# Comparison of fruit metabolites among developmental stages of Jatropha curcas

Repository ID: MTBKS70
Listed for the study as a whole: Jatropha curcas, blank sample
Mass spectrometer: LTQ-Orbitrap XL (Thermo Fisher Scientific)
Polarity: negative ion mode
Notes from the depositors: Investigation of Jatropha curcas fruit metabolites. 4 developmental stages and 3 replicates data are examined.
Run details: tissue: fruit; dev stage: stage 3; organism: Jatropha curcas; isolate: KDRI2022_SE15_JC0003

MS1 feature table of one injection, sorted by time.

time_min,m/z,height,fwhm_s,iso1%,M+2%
35.36,877.329,1.3e5,116,-,-
35.41,350.108,7.1e4,37,-,-
35.44,343.248,4.2e5,11,19,-
35.44,322.122,1.6e5,459,-,-
35.53,1136.657,6.8e4,78,-,-
35.65,720.488,1.1e5,58,-,-
35.71,225.057,1.1e5,23,-,-
35.71,387.113,7.9e4,92,-,-
35.80,435.242,7.7e4,7,-,-
35.80,655.200,7.1e4,44,-,-
35.80,783.347,6.8e4,60,-,-
35.86,562.313,3.0e5,16,29,-
35.88,311.186,6.9e4,9,-,-
36.00,782.343,1.6e5,58,-,-
36.00,719.191,1.1e5,94,-,-
36.00,613.297,9.7e4,67,-,-
36.00,225.067,7.1e4,14,-,-
36.03,1179.430,3.9e5,245,-,-
36.03,719.484,2.3e5,160,-,-
36.06,129.019,1.1e5,115,-,-
36.18,416.089,1.0e5,57,-,-
36.24,1052.286,8.0e4,23,-,-
36.27,658.314,8.2e4,11,-,-
36.30,309.206,7.2e5,12,18,-
36.30,749.531,3.3e5,160,-,-
36.30,291.196,1.4e5,11,-,-
36.33,219.965,5.2e5,882,-,-
36.33,325.183,9.1e4,39,-,-
36.33,337.204,7.5e4,42,-,-
36.36,775.547,1.3e5,100,-,-
36.41,1024.466,7.1e5,12,44,14
36.41,675.357,4.6e5,12,38,12
36.41,738.353,8.5e4,12,-,-
36.41,1109.599,7.9e4,9,68,-
36.44,711.334,4.0e5,11,35,35
36.44,895.326,3.7e5,12,45,53
36.44,225.057,1.7e5,20,-,-
36.44,789.350,7.3e4,12,-,-
36.47,397.134,8.6e4,11,-,-
36.50,699.217,7.6e4,52,-,-
